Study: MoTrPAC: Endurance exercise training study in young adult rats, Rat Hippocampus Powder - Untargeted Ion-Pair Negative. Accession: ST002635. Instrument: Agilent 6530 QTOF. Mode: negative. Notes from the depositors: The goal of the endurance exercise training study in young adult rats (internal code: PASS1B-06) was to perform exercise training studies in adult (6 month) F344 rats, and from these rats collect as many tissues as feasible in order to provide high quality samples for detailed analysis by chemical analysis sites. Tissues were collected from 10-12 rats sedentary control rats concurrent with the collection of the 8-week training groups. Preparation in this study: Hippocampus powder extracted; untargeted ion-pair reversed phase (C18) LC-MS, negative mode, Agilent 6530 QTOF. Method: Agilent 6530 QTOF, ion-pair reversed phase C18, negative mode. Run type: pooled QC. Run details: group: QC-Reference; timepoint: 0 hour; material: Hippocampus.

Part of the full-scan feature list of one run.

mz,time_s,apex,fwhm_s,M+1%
492.322,879,6.5e2,10,-
1051.021,879,6.4e2,7,-
475.175,880,1.8e3,9,-
1064.463,880,1.6e3,6,-
302.168,880,1.5e3,4,-
1149.440,880,1.1e3,8,74
1112.040,880,1.1e3,10,-
1124.031,880,1.1e3,15,-
558.431,880,1.0e3,16,-
979.481,880,1.0e3,8,-
752.497,880,9.8e2,6,-
1120.027,880,9.5e2,15,-
869.565,880,9.1e2,16,-
1165.030,880,8.9e2,12,-
506.205,880,8.8e2,9,-
962.015,880,7.1e2,11,-
1128.032,881,1.4e3,9,-
1188.037,881,1.3e3,10,-
560.152,881,1.3e3,10,-
565.333,881,1.3e3,13,58
1146.034,881,1.2e3,14,-
1134.029,881,1.1e3,16,-
994.012,881,1.1e3,15,76
986.020,881,1.1e3,14,-
1152.032,881,1.0e3,15,-
653.079,881,1.0e3,11,-
1040.026,881,1.0e3,12,-
563.127,881,9.8e2,12,-
1154.035,881,9.7e2,15,-
1026.025,881,8.4e2,13,-
1111.021,881,8.1e2,10,-
551.032,881,7.9e2,15,-
557.178,881,7.6e2,11,-
889.493,881,6.3e2,4,-
413.329,881,6.3e2,11,-
954.021,881,6.3e2,8,-
1195.024,881,6.1e2,10,-
489.366,882,1.9e3,25,-
493.338,882,1.7e3,29,-
491.322,882,1.5e3,38,-
632.280,882,1.2e3,21,53
526.323,882,1.2e3,18,-
1067.028,882,8.8e2,10,-
1088.024,882,8.3e2,14,-
394.178,882,7.1e2,7,-
727.592,883,1.7e3,31,-
390.312,883,1.6e3,16,-
397.227,883,1.4e3,6,-
527.325,883,1.3e3,11,-
441.253,883,1.2e3,4,-
1122.034,883,1.0e3,18,-
1122.998,883,9.2e2,25,-
1172.029,883,8.8e2,14,83
557.280,883,8.4e2,18,-
953.446,883,8.0e2,5,-
1028.017,883,6.6e2,10,-
1159.026,883,6.5e2,20,-
1042.019,883,6.1e2,6,-
570.332,884,2.2e3,25,-
529.296,884,1.9e3,7,-
485.279,884,1.7e3,22,-
526.316,884,1.5e3,9,-
959.196,884,1.4e3,4,-
823.614,884,1.3e3,31,-
1144.016,884,9.1e2,12,-
1106.031,884,8.1e2,14,-
1160.033,884,8.1e2,6,-
1010.015,884,8.0e2,14,-
1193.025,884,6.5e2,10,-
789.244,885,2.1e3,6,38
568.355,885,2.0e3,9,-
874.221,885,1.8e3,6,48
701.290,885,1.8e3,7,36
727.642,885,1.6e3,18,-
1044.176,885,1.4e3,5,-
528.474,885,1.3e3,8,-
868.569,885,9.2e2,11,-
556.981,885,9.2e2,10,-
1065.019,885,7.1e2,12,-
946.014,885,6.5e2,14,-
1038.018,886,2.0e3,10,-
231.944,886,1.6e3,11,-
1140.033,886,9.9e2,15,-
1066.018,886,9.3e2,10,-
472.003,886,8.9e2,25,-
1020.027,886,8.7e2,8,-
1180.031,886,8.5e2,5,-
783.292,886,6.6e2,4,-
731.623,887,2.3e3,26,54
829.293,887,2.0e3,7,60
629.244,887,1.5e3,4,-
595.289,887,1.2e3,5,-
811.599,887,1.2e3,32,-
568.314,887,9.8e2,25,-
914.274,887,9.5e2,18,-
558.299,887,9.3e2,8,-
955.993,887,9.1e2,9,-
883.619,887,9.0e2,14,-
1176.024,887,8.6e2,6,-
651.226,887,8.6e2,6,-
